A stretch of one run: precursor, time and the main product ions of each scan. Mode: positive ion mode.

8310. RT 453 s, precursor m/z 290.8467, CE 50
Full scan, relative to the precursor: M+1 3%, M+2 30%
{122.9244, 1.00}

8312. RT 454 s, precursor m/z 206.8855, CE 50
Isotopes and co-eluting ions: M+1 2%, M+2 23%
{122.9244, 1.00}

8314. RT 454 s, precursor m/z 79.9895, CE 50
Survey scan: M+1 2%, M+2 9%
{45.1907, 0.81} / {48.2087, 1.00} / {48.4835, 0.87} / {56.8197, 0.89} / {75.7098, 0.74}

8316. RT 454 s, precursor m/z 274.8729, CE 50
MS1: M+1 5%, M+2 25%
{66.7117, 0.35} / {69.5109, 0.31} / {72.3840, 0.29} / {100.5290, 0.31} / {122.9251, 1.00}

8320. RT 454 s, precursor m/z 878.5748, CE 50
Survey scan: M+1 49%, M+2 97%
{111.8660, 0.06} / {122.9244, 1.00} / {187.1735, 0.05} / {206.8860, 0.70} / {290.8475, 0.45} / {312.8483, 0.06} / {465.2782, 0.07} / {519.0714, 0.06} / {522.5205, 0.06} / {561.5347, 0.06}

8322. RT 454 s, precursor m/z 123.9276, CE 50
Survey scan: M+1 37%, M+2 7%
{60.9067, 0.95} / {82.9664, 1.00}

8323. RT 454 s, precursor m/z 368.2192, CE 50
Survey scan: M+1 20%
{55.6297, 0.78} / {63.1913, 1.00} / {74.6458, 0.86} / {134.3909, 0.85}

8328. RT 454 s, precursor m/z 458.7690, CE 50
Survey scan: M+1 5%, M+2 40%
{122.9244, 1.00} / {206.8851, 0.18}

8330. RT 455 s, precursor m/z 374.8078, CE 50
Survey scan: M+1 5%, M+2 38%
{50.4047, 0.07} / {59.7720, 0.08} / {105.7280, 0.08} / {122.9243, 1.00} / {206.8854, 0.08}

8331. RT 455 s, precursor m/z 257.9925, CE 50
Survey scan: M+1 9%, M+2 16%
{110.4497, 1.00} / {119.8148, 0.98}

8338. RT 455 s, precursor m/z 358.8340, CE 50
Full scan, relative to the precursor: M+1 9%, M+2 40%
{89.7041, 0.56} / {122.9251, 1.00} / {154.2635, 0.67}

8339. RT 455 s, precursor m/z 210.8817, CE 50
{68.6436, 1.00} / {73.6426, 0.90} / {111.4713, 0.89} / {168.2435, 0.83} / {170.3439, 0.84} / {196.5954, 0.84}

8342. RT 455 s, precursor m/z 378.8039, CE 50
{62.8352, 0.75} / {70.7777, 0.92} / {73.0163, 0.73} / {83.1879, 0.81} / {93.9855, 0.74} / {125.8246, 0.76} / {140.1904, 1.00} / {193.8506, 0.82}

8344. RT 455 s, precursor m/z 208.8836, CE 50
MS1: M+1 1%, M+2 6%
{62.3577, 0.06} / {73.1243, 0.06} / {122.9246, 0.44} / {124.9223, 1.00} / {134.1427, 0.06} / {148.2243, 0.07} / {192.4599, 0.07}

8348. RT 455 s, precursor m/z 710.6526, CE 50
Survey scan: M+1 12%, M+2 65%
{122.9243, 1.00} / {206.8859, 0.43} / {290.8480, 0.15} / {603.7484, 0.05}

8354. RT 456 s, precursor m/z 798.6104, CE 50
{94.9187, 0.21} / {114.0950, 0.19} / {122.9245, 1.00} / {124.9230, 0.62} / {206.8857, 0.43} / {208.8841, 0.22} / {276.9281, 0.20}

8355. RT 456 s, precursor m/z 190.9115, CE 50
{60.4290, 0.92} / {68.4059, 0.98} / {68.8310, 1.00} / {77.7381, 0.99} / {93.7661, 0.86}

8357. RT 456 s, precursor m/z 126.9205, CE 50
{40.9612, 1.00} / {49.2038, 0.14} / {49.3158, 0.17} / {68.2692, 0.16} / {91.3160, 0.17} / {119.9168, 0.18}

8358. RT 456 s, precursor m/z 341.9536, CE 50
{50.6998, 0.93} / {51.4491, 0.76} / {52.9399, 0.77} / {141.0308, 1.00} / {176.2009, 0.79} / {277.5011, 0.91}

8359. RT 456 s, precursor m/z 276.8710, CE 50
{52.7140, 1.00} / {70.1246, 0.82} / {70.6975, 0.91} / {138.3562, 0.92} / {211.5229, 0.88}

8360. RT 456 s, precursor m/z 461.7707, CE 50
{94.4693, 1.00} / {205.4102, 0.89} / {282.3015, 0.95}

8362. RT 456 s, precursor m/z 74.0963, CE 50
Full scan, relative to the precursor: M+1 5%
{46.0650, 0.10} / {74.0963, 1.00}

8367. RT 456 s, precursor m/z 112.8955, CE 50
{70.0650, 0.87} / {96.0809, 0.90} / {112.8960, 1.00}

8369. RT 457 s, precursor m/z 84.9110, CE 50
{40.0077, 0.10} / {84.9111, 1.00}

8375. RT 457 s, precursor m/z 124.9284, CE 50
{40.9612, 1.00}

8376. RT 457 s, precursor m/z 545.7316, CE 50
{69.1795, 0.32} / {74.7432, 0.31} / {85.2500, 0.31} / {89.3508, 0.30} / {122.9246, 1.00} / {316.1579, 0.36} / {504.5005, 0.34}

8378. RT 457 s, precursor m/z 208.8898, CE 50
{122.9246, 0.51} / {124.9225, 1.00} / {185.2369, 0.07}

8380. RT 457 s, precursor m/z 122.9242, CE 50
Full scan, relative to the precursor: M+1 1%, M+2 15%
{42.3978, 0.20} / {78.9964, 0.19} / {122.9243, 1.00}

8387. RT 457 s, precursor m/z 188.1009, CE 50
{79.9601, 0.34} / {97.0745, 0.69} / {129.0644, 0.94} / {142.0963, 1.00}

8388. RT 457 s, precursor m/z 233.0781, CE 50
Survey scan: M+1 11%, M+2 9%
{54.7779, 0.90} / {105.4465, 0.89} / {124.3401, 0.89} / {137.4510, 0.88} / {143.4511, 1.00} / {150.4905, 0.94}

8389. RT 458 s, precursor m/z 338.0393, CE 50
{60.2545, 0.61} / {93.5942, 0.61} / {178.9497, 1.00} / {294.0256, 0.75}

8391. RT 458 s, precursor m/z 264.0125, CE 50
{59.5904, 0.96} / {62.0909, 0.89} / {83.5697, 1.00} / {140.6284, 0.93}

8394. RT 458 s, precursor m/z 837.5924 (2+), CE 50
{206.8861, 1.00} / {230.9953, 0.77} / {700.9125, 0.69}

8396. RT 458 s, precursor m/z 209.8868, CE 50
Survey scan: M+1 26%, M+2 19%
{73.1671, 0.91} / {78.1183, 0.93} / {97.2335, 0.84} / {98.7124, 0.97} / {145.3480, 0.90} / {163.7958, 1.00}

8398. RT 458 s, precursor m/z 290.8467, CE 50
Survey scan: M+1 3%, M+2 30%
{122.9244, 1.00}

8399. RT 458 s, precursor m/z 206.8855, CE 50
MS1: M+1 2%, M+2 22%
{122.9244, 1.00}

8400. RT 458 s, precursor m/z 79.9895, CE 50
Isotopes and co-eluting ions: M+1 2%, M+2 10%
{44.6735, 0.86} / {57.2441, 1.00}

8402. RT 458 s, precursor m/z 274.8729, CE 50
{51.4403, 0.21} / {70.3840, 0.23} / {113.9849, 0.21} / {117.7590, 0.23} / {122.9247, 1.00} / {214.9763, 0.22}

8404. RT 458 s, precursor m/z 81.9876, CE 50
{40.9612, 1.00} / {55.4385, 0.08}

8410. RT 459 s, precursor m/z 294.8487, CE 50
{122.9246, 0.35} / {124.9225, 1.00} / {126.9209, 0.29} / {272.2476, 0.10}

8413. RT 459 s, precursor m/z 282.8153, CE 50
{55.0416, 0.53} / {55.3978, 0.45} / {57.9975, 0.50} / {114.8931, 1.00} / {142.8076, 0.46}

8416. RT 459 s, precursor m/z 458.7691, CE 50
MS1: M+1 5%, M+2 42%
{122.9244, 1.00} / {206.8857, 0.22}

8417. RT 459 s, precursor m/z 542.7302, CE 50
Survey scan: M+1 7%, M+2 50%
{122.9244, 1.00} / {206.8857, 0.37}

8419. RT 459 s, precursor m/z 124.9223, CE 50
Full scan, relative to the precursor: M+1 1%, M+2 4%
{40.9612, 1.00}

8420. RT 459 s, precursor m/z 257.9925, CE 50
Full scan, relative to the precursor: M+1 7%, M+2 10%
{52.7420, 0.88} / {69.3123, 0.91} / {83.9283, 0.97} / {111.3608, 0.82} / {121.9473, 0.82} / {130.0448, 0.92} / {210.2838, 0.79} / {228.4358, 1.00} / {253.3263, 0.77}

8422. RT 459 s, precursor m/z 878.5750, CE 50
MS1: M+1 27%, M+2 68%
{122.9244, 1.00} / {206.8859, 0.53} / {206.9091, 0.04} / {290.8474, 0.42}

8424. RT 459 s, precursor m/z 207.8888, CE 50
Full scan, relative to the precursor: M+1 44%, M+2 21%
{46.7698, 0.51} / {48.7554, 0.52} / {74.1475, 0.52} / {113.7811, 0.56} / {122.9245, 1.00} / {123.9275, 0.87} / {125.1614, 0.48}

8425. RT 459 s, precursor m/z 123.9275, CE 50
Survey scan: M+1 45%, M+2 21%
{41.0493, 0.75} / {42.2946, 0.89} / {44.5970, 0.83} / {53.0061, 0.97} / {97.3703, 1.00} / {99.2118, 0.89}

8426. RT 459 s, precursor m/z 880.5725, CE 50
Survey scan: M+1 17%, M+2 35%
{122.9244, 1.00} / {124.9223, 0.17} / {206.8857, 0.47} / {208.8835, 0.14} / {290.8472, 0.26} / {292.8462, 0.12}

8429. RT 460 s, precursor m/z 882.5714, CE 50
{94.0218, 0.09} / {122.9244, 1.00} / {124.9223, 0.48} / {206.8873, 0.34} / {208.8841, 0.26} / {239.9388, 0.10} / {290.8489, 0.21} / {292.8465, 0.28} / {306.1188, 0.09} / {477.3739, 0.10}

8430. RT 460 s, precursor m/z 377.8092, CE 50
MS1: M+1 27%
{164.9362, 0.88} / {181.9948, 0.85} / {211.0945, 0.88} / {248.7307, 0.93} / {264.0020, 1.00}

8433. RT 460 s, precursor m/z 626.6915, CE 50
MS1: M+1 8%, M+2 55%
{122.9245, 1.00} / {206.8859, 0.56} / {290.8454, 0.08}

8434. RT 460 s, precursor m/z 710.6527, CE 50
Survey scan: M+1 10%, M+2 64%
{122.9244, 1.00} / {206.8860, 0.48} / {290.8470, 0.13}

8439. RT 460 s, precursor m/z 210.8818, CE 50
{57.9112, 0.66} / {62.0150, 0.73} / {95.0535, 0.96} / {124.9228, 1.00} / {159.1298, 0.91}

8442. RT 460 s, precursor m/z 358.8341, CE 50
{65.7173, 0.94} / {116.8165, 1.00} / {194.3474, 0.99} / {350.0804, 0.96}

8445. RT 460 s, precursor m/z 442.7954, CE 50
{63.0072, 0.26} / {122.9246, 1.00} / {246.2202, 0.26} / {327.8277, 0.26}

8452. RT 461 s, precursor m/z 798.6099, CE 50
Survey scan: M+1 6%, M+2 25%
{122.9244, 1.00} / {124.9224, 0.62} / {206.8856, 0.44} / {208.8842, 0.43} / {243.7606, 0.10} / {258.9008, 0.10} / {290.8465, 0.17} / {292.8455, 0.22} / {708.1821, 0.11}

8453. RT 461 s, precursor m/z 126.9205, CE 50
{40.2692, 0.09} / {40.9612, 1.00} / {47.8882, 0.09} / {53.2874, 0.08} / {56.3049, 0.09} / {68.2149, 0.08} / {71.1146, 0.09} / {73.1198, 0.08}

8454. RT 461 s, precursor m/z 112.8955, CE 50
{46.9729, 0.29} / {70.0652, 0.96} / {96.0809, 0.68} / {112.8959, 1.00}

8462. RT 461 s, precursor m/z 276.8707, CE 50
{61.4712, 1.00} / {71.1970, 0.98} / {77.1371, 0.95} / {84.2583, 0.88} / {138.3760, 0.87} / {166.8436, 0.96} / {213.3282, 0.89} / {233.9806, 0.84}

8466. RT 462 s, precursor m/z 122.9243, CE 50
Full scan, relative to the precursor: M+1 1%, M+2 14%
{41.2234, 0.14} / {80.5340, 0.12} / {122.9246, 1.00}

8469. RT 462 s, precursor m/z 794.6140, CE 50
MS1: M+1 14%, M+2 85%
{122.9244, 1.00} / {206.8858, 0.57} / {290.8471, 0.27}

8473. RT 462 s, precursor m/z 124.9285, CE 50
{40.9612, 1.00}

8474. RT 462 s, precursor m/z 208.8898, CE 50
{58.4443, 0.04} / {68.1297, 0.05} / {89.7100, 0.04} / {115.2840, 0.05} / {117.6989, 0.05} / {122.9243, 0.67} / {124.9224, 1.00}

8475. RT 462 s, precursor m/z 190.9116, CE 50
{43.3951, 1.00} / {100.4146, 0.89} / {102.2139, 0.88} / {103.8621, 0.84}

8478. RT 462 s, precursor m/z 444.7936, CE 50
{50.4082, 0.94} / {59.1196, 0.88} / {67.2798, 0.86} / {101.4643, 1.00} / {125.2931, 1.00}

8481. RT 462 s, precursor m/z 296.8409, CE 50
{51.1553, 0.87} / {58.8231, 0.96} / {75.4598, 0.92} / {98.9679, 0.93} / {124.9229, 1.00} / {159.3413, 0.90}

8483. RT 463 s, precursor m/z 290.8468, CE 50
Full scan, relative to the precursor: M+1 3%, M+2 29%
{122.9244, 1.00}

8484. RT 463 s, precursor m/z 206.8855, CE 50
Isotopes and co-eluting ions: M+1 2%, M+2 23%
{122.9244, 1.00}

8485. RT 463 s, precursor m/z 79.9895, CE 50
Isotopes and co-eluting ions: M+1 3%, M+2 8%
{41.4228, 0.76} / {45.6374, 0.79} / {47.5500, 1.00} / {48.5058, 0.85} / {62.3769, 0.78}

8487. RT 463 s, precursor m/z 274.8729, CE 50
{83.3165, 0.27} / {90.8329, 0.28} / {104.0436, 0.29} / {108.6458, 0.26} / {122.9245, 1.00} / {132.3530, 0.27}

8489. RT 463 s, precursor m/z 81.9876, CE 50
{40.9612, 1.00} / {52.6154, 0.07} / {53.2991, 0.06} / {59.2750, 0.07} / {66.9264, 0.06} / {80.4668, 0.07}

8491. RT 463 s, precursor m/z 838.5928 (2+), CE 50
{206.8862, 1.00} / {423.2219, 0.46} / {530.4954, 0.45}

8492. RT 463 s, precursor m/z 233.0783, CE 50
{71.9248, 0.90} / {76.9028, 0.93} / {99.9986, 1.00} / {175.0224, 0.97}

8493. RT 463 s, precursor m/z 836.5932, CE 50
{122.9247, 1.00} / {157.4571, 0.33} / {206.8865, 0.41} / {290.8499, 0.32}

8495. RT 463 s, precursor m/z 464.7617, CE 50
{54.4920, 0.80} / {54.8258, 0.77} / {64.3782, 0.87} / {75.9800, 0.80} / {105.6133, 0.86} / {161.6500, 0.75} / {164.4675, 1.00}

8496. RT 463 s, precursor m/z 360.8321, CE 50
{61.9643, 0.92} / {308.7583, 1.00}

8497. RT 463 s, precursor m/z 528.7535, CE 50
{59.0560, 0.75} / {122.9246, 1.00} / {253.9862, 0.78} / {413.9902, 0.73} / {515.2795, 0.76}

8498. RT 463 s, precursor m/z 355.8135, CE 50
{57.5600, 0.83} / {70.1533, 0.82} / {84.3506, 1.00} / {95.6276, 0.91} / {125.0824, 0.83} / {160.7900, 0.84}

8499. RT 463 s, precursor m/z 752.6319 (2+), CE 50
{304.9925, 1.00} / {607.0825, 0.78} / {796.9804, 0.79} / {930.5468, 0.88} / {978.4835, 0.91} / {1220.8174, 1.00}

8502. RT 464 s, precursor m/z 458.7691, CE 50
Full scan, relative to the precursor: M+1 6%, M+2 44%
{122.9244, 1.00} / {206.8857, 0.21}

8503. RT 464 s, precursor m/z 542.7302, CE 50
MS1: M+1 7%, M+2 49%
{122.9244, 1.00} / {206.8857, 0.43}

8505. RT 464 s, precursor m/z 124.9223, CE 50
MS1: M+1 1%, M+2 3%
{40.9612, 1.00}

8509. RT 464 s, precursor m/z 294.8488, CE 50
{122.9247, 0.36} / {124.9223, 1.00} / {126.9211, 0.23} / {207.9494, 0.08} / {261.2007, 0.08} / {270.1987, 0.09}

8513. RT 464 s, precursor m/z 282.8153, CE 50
{50.5400, 0.74} / {53.7144, 0.73} / {65.2847, 0.72} / {114.8939, 1.00} / {181.1221, 0.74}

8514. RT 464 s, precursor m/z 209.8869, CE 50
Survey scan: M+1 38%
{70.6455, 0.67} / {79.5676, 0.79} / {95.1002, 1.00} / {95.1114, 0.85} / {146.3692, 0.76} / {199.7119, 0.82}

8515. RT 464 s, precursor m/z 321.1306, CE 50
{94.1198, 1.00} / {171.0831, 0.98} / {310.0918, 0.84}

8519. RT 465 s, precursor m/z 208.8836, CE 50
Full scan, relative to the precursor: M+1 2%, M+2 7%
{56.1042, 0.05} / {63.5405, 0.05} / {63.7378, 0.05} / {71.7425, 0.05} / {83.2574, 0.05} / {122.9245, 0.56} / {124.9226, 1.00} / {154.5138, 0.05}

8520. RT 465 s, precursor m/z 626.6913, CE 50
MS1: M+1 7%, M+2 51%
{122.9243, 1.00} / {206.8853, 0.57} / {290.8481, 0.08}

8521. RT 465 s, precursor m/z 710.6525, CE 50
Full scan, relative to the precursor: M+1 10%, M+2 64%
{122.9244, 1.00} / {206.8858, 0.63} / {290.8477, 0.15}

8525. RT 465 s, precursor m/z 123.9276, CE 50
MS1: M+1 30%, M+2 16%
{62.7144, 1.00} / {89.1961, 0.86}

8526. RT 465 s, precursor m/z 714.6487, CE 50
{105.8623, 0.22} / {122.9244, 1.00} / {124.9231, 0.78} / {206.8863, 0.41} / {208.8849, 0.57} / {211.1355, 0.19} / {217.1229, 0.27} / {404.0166, 0.22}

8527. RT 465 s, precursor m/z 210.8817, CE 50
{48.3517, 0.83} / {52.2062, 0.96} / {76.7033, 0.92} / {98.1780, 0.82} / {136.5553, 0.86} / {144.1536, 1.00} / {184.2808, 0.85}

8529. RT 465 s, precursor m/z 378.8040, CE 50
{51.8891, 0.81} / {130.9594, 1.00} / {283.6041, 0.85} / {364.4403, 0.98}

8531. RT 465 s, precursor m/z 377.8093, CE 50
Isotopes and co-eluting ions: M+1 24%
{55.5715, 0.56} / {77.8801, 0.53} / {89.5974, 0.68} / {117.5382, 0.49} / {124.0098, 0.53} / {207.0452, 0.53} / {228.4243, 1.00}

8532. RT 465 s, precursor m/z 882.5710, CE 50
{122.9244, 1.00} / {124.9230, 0.35} / {206.8858, 0.46} / {208.8838, 0.27} / {290.8446, 0.32} / {292.8457, 0.24} / {318.1155, 0.16} / {334.2377, 0.17} / {335.9615, 0.18} / {524.2079, 0.20}

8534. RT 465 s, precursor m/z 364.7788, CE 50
{59.6312, 0.90} / {62.6224, 0.95} / {120.3837, 0.91} / {163.3259, 0.86} / {178.7761, 1.00} / {328.5418, 0.92}

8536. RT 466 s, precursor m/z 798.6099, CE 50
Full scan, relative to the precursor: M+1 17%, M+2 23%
{122.9248, 1.00} / {124.9228, 0.64} / {206.8862, 0.49} / {208.8835, 0.68} / {290.8478, 0.32} / {333.1207, 0.24}

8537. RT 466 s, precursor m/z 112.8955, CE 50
{65.0881, 0.36} / {70.0652, 1.00} / {96.0807, 0.93} / {112.8962, 0.66}

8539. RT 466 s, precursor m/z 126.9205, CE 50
{40.9612, 1.00} / {51.7923, 0.23} / {55.4740, 0.25} / {65.9834, 0.25} / {72.7813, 0.24}

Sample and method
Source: Homo sapiens (uninfected)
Mass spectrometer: Thermo Orbitrap Exploris 240
Time: 12 h
Health: uninfected
Material: red blood cells
Treatment: vehicle (DMSO)
Run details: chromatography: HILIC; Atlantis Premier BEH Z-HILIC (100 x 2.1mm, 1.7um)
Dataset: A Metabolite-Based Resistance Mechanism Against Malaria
